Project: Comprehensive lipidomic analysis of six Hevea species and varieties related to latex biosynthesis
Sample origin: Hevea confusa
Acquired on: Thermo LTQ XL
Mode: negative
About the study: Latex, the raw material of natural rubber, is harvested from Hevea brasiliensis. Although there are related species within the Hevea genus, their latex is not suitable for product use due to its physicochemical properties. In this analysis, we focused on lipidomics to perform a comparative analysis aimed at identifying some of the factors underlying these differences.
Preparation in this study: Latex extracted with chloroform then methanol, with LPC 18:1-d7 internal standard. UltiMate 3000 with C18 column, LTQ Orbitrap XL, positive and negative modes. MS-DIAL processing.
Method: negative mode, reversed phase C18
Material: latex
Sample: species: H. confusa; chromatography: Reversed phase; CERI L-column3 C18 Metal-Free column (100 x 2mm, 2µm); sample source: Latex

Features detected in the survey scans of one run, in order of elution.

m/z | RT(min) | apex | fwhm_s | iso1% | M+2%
543.1 | 7.63 | 7.9e3 | 211 | - | -
249.1 | 7.66 | 1.4e4 | 89 | - | -
1129.3 | 7.76 | 7.2e3 | 30 | - | -
425.1 | 7.79 | 3.9e3 | 15 | - | -
485.3 | 7.84 | 3.4e3 | 26 | - | -
250.2 | 7.87 | 2.3e3 | 18 | - | -
880.4 | 7.87 | 2.0e3 | 16 | - | -
242.7 | 7.90 | 1.7e3 | 6 | - | -
325.2 | 7.96 | 2.7e3 | 11 | - | -
1262.7 | 8.01 | 2.6e3 | 25 | - | -
641.1 | 8.08 | 1.2e4 | 214 | - | -
485.3 | 8.09 | 3.8e3 | 17 | - | -
1190.6 | 8.15 | 2.1e3 | 13 | - | -
517.1 | 8.20 | 3.3e3 | 59 | - | -
1146.0 | 8.20 | 2.7e3 | 161 | - | -
485.3 | 8.27 | 5.1e3 | 9 | - | -
1262.7 | 8.31 | 2.3e3 | 7 | - | -
249.1 | 8.32 | 1.4e4 | 32 | - | -
1122.3 | 8.35 | 2.9e3 | 104 | - | -
250.2 | 8.42 | 2.7e3 | 24 | - | -
1262.7 | 8.64 | 2.1e3 | 17 | - | -
485.3 | 8.68 | 6.9e3 | 23 | - | -
638.2 | 8.68 | 2.2e3 | 14 | - | -
573.4 | 8.71 | 2.6e4 | 12 | 24 | -
503.1 | 8.95 | 5.0e3 | 61 | - | -
880.4 | 8.95 | 2.0e3 | 13 | - | -
573.4 | 9.13 | 2.0e5 | 14 | 28 | 4
513.4 | 9.13 | 2.1e4 | 11 | 33 | -
641.4 | 9.13 | 2.1e4 | 14 | 30 | -
590.4 | 9.13 | 1.2e4 | 13 | - | -
572.4 | 9.13 | 1.1e4 | 11 | - | -
563.4 | 9.13 | 9.7e3 | 11 | - | -
485.3 | 9.13 | 8.9e3 | 27 | - | -
625.3 | 9.13 | 8.9e3 | 16 | - | -
709.4 | 9.13 | 4.4e3 | 13 | - | -
250.1 | 9.29 | 2.3e3 | 25 | - | -
638.2 | 9.34 | 4.7e3 | 126 | - | -
501.1 | 9.53 | 1.5e4 | 180 | 34 | -
250.2 | 9.53 | 3.1e3 | 16 | - | -
203.2 | 9.53 | 1.4e3 | 20 | - | -
485.3 | 9.67 | 9.8e3 | 33 | 45 | -
621.2 | 9.68 | 2.0e3 | 4 | - | -
593.2 | 9.76 | 1.3e4 | 156 | - | -
485.3 | 9.85 | 8.9e3 | 5 | - | -
729.2 | 9.86 | 2.0e3 | 13 | - | -
637.1 | 9.89 | 1.0e4 | 110 | - | -
643.1 | 9.92 | 2.1e3 | 24 | - | -
250.1 | 9.96 | 2.2e3 | 26 | - | -
594.2 | 10.01 | 5.0e3 | 95 | - | -
251.7 | 10.04 | 1.4e3 | 16 | - | -
485.3 | 10.07 | 9.8e3 | 31 | - | -
233.2 | 10.12 | 8.0e3 | 161 | - | -
425.1 | 10.12 | 3.9e3 | 33 | - | -
249.1 | 10.14 | 1.5e4 | 87 | - | -
1146.0 | 10.14 | 2.6e3 | 58 | - | -
486.3 | 10.17 | 3.0e3 | 17 | - | -
1262.7 | 10.25 | 2.5e3 | 35 | - | -
577.2 | 10.35 | 3.3e3 | 26 | - | -
729.2 | 10.42 | 2.7e3 | 11 | - | -
210.9 | 10.43 | 1.8e3 | 20 | - | -
501.1 | 10.47 | 1.2e4 | 69 | - | -
637.1 | 10.58 | 8.1e3 | 34 | - | -
485.3 | 10.58 | 6.2e3 | 56 | - | -
1129.3 | 10.62 | 7.3e3 | 160 | - | -
250.2 | 10.65 | 3.4e3 | 31 | - | -
517.1 | 10.72 | 2.2e3 | 23 | - | -
757.2 | 10.75 | 3.6e3 | 124 | - | -
249.1 | 10.82 | 1.7e4 | 76 | - | -
503.1 | 10.82 | 2.8e3 | 29 | - | -
1122.3 | 10.83 | 3.1e3 | 51 | - | -
501.1 | 10.84 | 1.2e4 | 155 | - | -
544.1 | 10.89 | 2.5e3 | 8 | - | -
543.1 | 10.93 | 6.5e3 | 48 | - | -
577.2 | 10.93 | 3.3e3 | 14 | - | -
593.2 | 11.01 | 1.0e4 | 57 | - | -
1129.3 | 11.05 | 7.5e3 | 46 | - | -
1122.3 | 11.05 | 3.0e3 | 87 | - | -
250.2 | 11.07 | 3.2e3 | 11 | - | -
685.2 | 11.07 | 2.5e3 | 12 | - | -
517.1 | 11.16 | 2.1e3 | 9 | - | -
577.2 | 11.26 | 2.7e3 | 21 | - | -
994.9 | 11.41 | 4.8e3 | 16 | - | -
641.1 | 11.43 | 1.0e4 | 114 | - | -
517.1 | 11.53 | 2.7e3 | 17 | - | -
249.1 | 11.61 | 1.4e4 | 9 | 20 | -
485.3 | 11.66 | 6.9e3 | 18 | - | -
637.1 | 11.69 | 6.2e3 | 55 | - | -
425.1 | 11.73 | 4.3e3 | 44 | - | -
503.1 | 11.73 | 2.9e3 | 24 | - | -
789.2 | 11.78 | 2.8e3 | 13 | - | -
485.3 | 11.82 | 4.8e3 | 10 | - | -
1044.9 | 11.86 | 5.1e3 | 12 | - | -
249.1 | 11.90 | 1.5e4 | 33 | - | -
593.2 | 12.17 | 8.7e3 | 7 | - | -
685.2 | 12.18 | 3.4e3 | 66 | - | -
1190.6 | 12.18 | 2.3e3 | 12 | - | -
1262.7 | 12.21 | 2.8e3 | 82 | - | -
729.2 | 12.21 | 2.5e3 | 11 | - | -
714.2 | 12.22 | 9.6e3 | 23 | - | -
789.2 | 12.22 | 7.8e3 | 11 | 51 | -
1129.3 | 12.23 | 7.5e3 | 65 | - | -
517.2 | 12.26 | 1.9e3 | 7 | - | -
880.4 | 12.28 | 2.2e3 | 14 | - | -
461.4 | 12.39 | 3.6e3 | 10 | - | -
729.4 | 12.42 | 4.2e3 | 13 | - | -
477.2 | 12.42 | 3.4e3 | 10 | - | -
250.1 | 12.42 | 3.0e3 | 44 | - | -
715.2 | 12.45 | 2.3e3 | 23 | - | -
593.2 | 12.53 | 6.2e3 | 19 | - | -
1262.7 | 12.53 | 2.2e3 | 16 | - | -
543.1 | 12.54 | 6.4e3 | 99 | - | -
1146.0 | 12.60 | 2.8e3 | 89 | - | -
641.1 | 12.71 | 8.5e3 | 447 | - | -
485.3 | 12.71 | 3.1e3 | 28 | - | -
685.2 | 12.75 | 3.1e3 | 37 | - | -
594.2 | 12.78 | 3.4e3 | 32 | - | -
642.1 | 12.78 | 3.0e3 | 44 | - | -
477.2 | 12.80 | 3.2e3 | 21 | - | -
1122.3 | 12.81 | 3.4e3 | 69 | - | -
1144.9 | 12.85 | 3.4e3 | 14 | - | -
233.2 | 12.88 | 6.5e3 | 27 | - | -
543.1 | 12.88 | 5.3e3 | 25 | - | -
250.1 | 12.88 | 2.6e3 | 14 | - | -
1262.7 | 12.99 | 2.6e3 | 17 | - | -
250.1 | 13.06 | 2.3e3 | 30 | - | -
485.3 | 13.14 | 3.9e3 | 24 | - | -
729.2 | 13.15 | 1.9e3 | 11 | - | -
263.4 | 13.26 | 1.3e3 | 14 | - | -
669.5 | 13.30 | 6.7e3 | 16 | 48 | -
425.1 | 13.30 | 4.0e3 | 67 | - | -
249.1 | 13.31 | 1.4e4 | 36 | - | -
543.1 | 13.31 | 5.5e3 | 52 | - | -
594.2 | 13.31 | 4.1e3 | 18 | - | -
1262.7 | 13.37 | 2.5e3 | 27 | - | -
250.2 | 13.37 | 2.1e3 | 27 | - | -
593.2 | 13.43 | 7.7e3 | 66 | - | -
477.2 | 13.43 | 3.6e3 | 32 | - | -
485.3 | 13.43 | 2.9e3 | 7 | - | -
1146.0 | 13.43 | 2.6e3 | 91 | - | -
501.1 | 13.44 | 1.0e4 | 24 | - | -
642.1 | 13.47 | 2.9e3 | 60 | - | -
461.4 | 13.61 | 3.4e3 | 15 | - | -
729.2 | 13.74 | 1.9e3 | 9 | - | -
233.2 | 13.77 | 6.4e3 | 30 | - | -
485.3 | 13.80 | 4.4e3 | 37 | - | -
653.5 | 13.80 | 4.0e3 | 15 | - | -
715.2 | 13.84 | 5.0e3 | 58 | - | -
249.1 | 13.89 | 1.4e4 | 9 | - | -
501.1 | 13.89 | 1.1e4 | 55 | - | -
477.2 | 13.89 | 3.2e3 | 5 | - | -
713.2 | 13.92 | 2.3e4 | 142 | - | -
1262.6 | 13.95 | 2.3e3 | 7 | - | -
713.2 | 14.01 | 2.0e4 | 11 | - | -
443.2 | 14.01 | 5.6e3 | 9 | - | -
517.1 | 14.01 | 2.3e3 | 14 | - | -
1190.6 | 14.01 | 1.6e3 | 10 | - | -
1262.7 | 14.05 | 2.5e3 | 17 | - | -
543.1 | 14.11 | 6.2e3 | 45 | - | -
233.2 | 14.16 | 6.8e3 | 81 | - | -
250.2 | 14.19 | 2.6e3 | 10 | - | -
713.2 | 14.22 | 2.2e4 | 16 | - | -
790.2 | 14.22 | 2.7e3 | 32 | - | -
1129.3 | 14.26 | 7.6e3 | 152 | - | -
685.2 | 14.26 | 3.8e3 | 119 | - | -
642.1 | 14.26 | 2.7e3 | 10 | - | -
987.6 | 14.40 | 3.0e3 | 7 | - | -
250.2 | 14.40 | 1.7e3 | 11 | - | -
697.5 | 14.41 | 4.1e3 | 17 | - | -
662.5 | 14.44 | 1.3e4 | 12 | 51 | -
679.5 | 14.44 | 4.7e3 | 8 | - | -
714.2 | 14.48 | 1.2e4 | 146 | - | -
652.4 | 14.48 | 3.8e3 | 9 | - | -
250.1 | 14.60 | 2.3e3 | 10 | - | -
713.2 | 14.72 | 2.2e4 | 422 | - | -
961.6 | 14.81 | 1.7e4 | 14 | 67 | -
621.4 | 14.86 | 1.4e4 | 16 | - | -
915.6 | 14.86 | 1.0e4 | 14 | 62 | -
951.6 | 14.86 | 6.8e3 | 13 | - | -
978.6 | 14.86 | 5.9e3 | 11 | - | -
502.1 | 14.98 | 4.8e3 | 215 | - | -
501.1 | 15.12 | 1.1e4 | 38 | - | -
250.2 | 15.15 | 2.6e3 | 8 | - | -
231.1 | 15.15 | 1.3e3 | 10 | - | -
485.3 | 15.17 | 3.7e3 | 39 | - | -
789.2 | 15.19 | 5.6e3 | 65 | - | -
503.1 | 15.23 | 2.5e3 | 12 | - | -
669.1 | 15.23 | 2.3e3 | 10 | - | -
1122.3 | 15.30 | 3.3e3 | 419 | - | -
881.2 | 15.34 | 2.7e3 | 11 | - | -
714.2 | 15.39 | 1.1e4 | 256 | - | -
715.2 | 15.43 | 3.1e3 | 19 | - | -
355.3 | 15.43 | 2.6e3 | 9 | - | -
233.2 | 15.48 | 6.2e3 | 21 | - | -
790.2 | 15.51 | 4.6e3 | 49 | - | -
1262.7 | 15.54 | 2.7e3 | 39 | - | -
1129.3 | 15.65 | 7.7e3 | 986 | - | -
1041.6 | 15.68 | 5.5e3 | 10 | 61 | -
882.2 | 15.74 | 2.5e3 | 9 | - | -
831.5 | 15.85 | 4.8e3 | 7 | - | -
233.2 | 15.88 | 7.3e3 | 28 | - | -
